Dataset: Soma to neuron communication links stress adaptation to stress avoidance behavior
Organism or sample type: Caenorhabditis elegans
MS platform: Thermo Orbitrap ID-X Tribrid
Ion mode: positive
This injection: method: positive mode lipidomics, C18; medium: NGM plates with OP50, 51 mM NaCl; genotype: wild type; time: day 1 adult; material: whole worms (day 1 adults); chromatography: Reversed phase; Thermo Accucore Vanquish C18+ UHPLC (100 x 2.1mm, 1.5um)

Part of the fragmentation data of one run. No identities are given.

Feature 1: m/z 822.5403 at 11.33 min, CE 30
strong (>30%): 184.0732
medium (5-30%): 185.0764
weak (<5%): 86.0963 124.9995 186.0775

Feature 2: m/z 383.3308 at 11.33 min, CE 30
strong (>30%): 383.3314
medium (5-30%): 107.2453 197.3044 69.9904 79.5468 112.3867 83.8548 100.4038 176.6402 102.0988

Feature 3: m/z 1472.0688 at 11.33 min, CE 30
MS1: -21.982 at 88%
strong (>30%): 184.0734
medium (5-30%): 1135.9067 387.9276 199.9451

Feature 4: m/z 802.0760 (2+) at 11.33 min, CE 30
strong (>30%): 184.0727 603.5367
medium (5-30%): 555.3386 276.8215 305.4684 178.5805

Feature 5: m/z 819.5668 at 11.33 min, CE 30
strong (>30%): 184.0731
weak (<5%): 86.0965 146.9819 124.9996 636.5057 603.5381 760.4905 635.4989

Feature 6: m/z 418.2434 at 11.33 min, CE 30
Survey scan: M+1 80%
strong (>30%): 148.5740 53.0506 82.3750 128.1436 84.8584 128.5991 247.1546

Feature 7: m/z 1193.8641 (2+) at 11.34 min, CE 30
strong (>30%): 184.0735
medium (5-30%): 1319.0471 211.3635 2150.2341 677.7626 326.5256 1105.7949 366.6653 496.8908 207.3209

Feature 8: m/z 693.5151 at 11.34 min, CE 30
strong (>30%): 552.4985 551.4911
medium (5-30%): 413.3701 206.0843 129.1661 79.9726

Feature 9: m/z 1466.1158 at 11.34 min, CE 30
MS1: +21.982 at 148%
strong (>30%): 184.0727
medium (5-30%): 637.5162 185.0765 549.4833 900.0791

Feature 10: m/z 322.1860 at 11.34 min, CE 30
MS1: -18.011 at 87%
strong (>30%): 164.1083 168.3652 59.3549 79.1522 86.8960

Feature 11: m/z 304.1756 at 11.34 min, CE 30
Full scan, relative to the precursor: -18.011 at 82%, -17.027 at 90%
strong (>30%): 133.9747 112.7803 53.9305

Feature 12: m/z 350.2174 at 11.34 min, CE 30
strong (>30%): 94.3175 120.6184 104.6347 111.1491 132.4895 169.2988 88.3384 91.9170

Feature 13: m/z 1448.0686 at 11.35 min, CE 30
strong (>30%): 184.0728
medium (5-30%): 758.5667 972.7244 170.2306

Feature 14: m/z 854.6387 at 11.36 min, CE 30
strong (>30%): 184.0740
medium (5-30%): 471.7277 107.1133 303.2535 738.1418 109.9361 102.0413 350.9561

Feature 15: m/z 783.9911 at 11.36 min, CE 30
strong (>30%): 184.0732
weak (<5%): 86.0963 124.9995

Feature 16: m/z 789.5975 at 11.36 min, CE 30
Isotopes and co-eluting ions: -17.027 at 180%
strong (>30%): 184.0733 186.0773 185.0764
medium (5-30%): 187.0803 143.8428

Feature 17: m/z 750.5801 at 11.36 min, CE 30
strong (>30%): 184.0733 186.0779 185.0764
medium (5-30%): 187.0814 164.0097 86.0968
weak (<5%): 245.8494

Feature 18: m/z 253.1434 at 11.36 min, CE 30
strong (>30%): 146.4862 196.5968

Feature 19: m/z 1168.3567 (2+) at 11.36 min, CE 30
strong (>30%): 184.0731
medium (5-30%): 806.5511 585.4807 623.4954 420.9158 624.4966 208.8841 191.3498 174.0242 696.2892 531.3740 448.6198

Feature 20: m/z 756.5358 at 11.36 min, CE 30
strong (>30%): 184.0739 97.9074 447.2453 587.4984 165.0368
medium (5-30%): 421.6800

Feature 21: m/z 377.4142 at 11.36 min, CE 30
strong (>30%): 254.5474 120.5991 123.1501 101.2270 77.3015 156.8185 123.4991 69.2660

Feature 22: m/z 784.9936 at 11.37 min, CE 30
strong (>30%): 184.0732
weak (<5%): 185.0763 86.0962 124.9994

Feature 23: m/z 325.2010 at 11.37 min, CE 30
strong (>30%): 187.7256 294.4250 241.3728 60.3232 52.8621 64.0198 189.9225 64.7690 53.9304

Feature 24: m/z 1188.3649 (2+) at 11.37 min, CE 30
strong (>30%): 184.0732
medium (5-30%): 806.5618 623.4987 502.3289 807.5602 784.5801 504.3434 624.5031 747.4923 1967.8710 1393.6176 748.4969 602.5085

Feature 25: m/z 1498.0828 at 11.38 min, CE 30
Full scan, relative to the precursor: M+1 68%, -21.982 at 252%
strong (>30%): 184.0730
medium (5-30%): 746.5669
weak (<5%): 185.0776 807.5675 895.0513 184.0309

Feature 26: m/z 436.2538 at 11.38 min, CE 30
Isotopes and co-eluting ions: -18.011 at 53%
strong (>30%): 188.2366 103.2168 74.7731 343.8520 154.5816 127.7319 408.2169

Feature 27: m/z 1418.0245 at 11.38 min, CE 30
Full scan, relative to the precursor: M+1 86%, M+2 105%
strong (>30%): 587.5001 549.4875

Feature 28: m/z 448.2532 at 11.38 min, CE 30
strong (>30%): 143.6772 158.6609 88.6281 381.2662 77.8211 76.1860 271.8214 69.2257 59.5093 81.4198

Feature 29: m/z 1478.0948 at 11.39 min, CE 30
strong (>30%): 184.0730
medium (5-30%): 404.9371 347.9551 762.1321

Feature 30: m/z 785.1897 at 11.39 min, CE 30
strong (>30%): 184.0733
weak (<5%): 185.0765 86.0963 124.9996
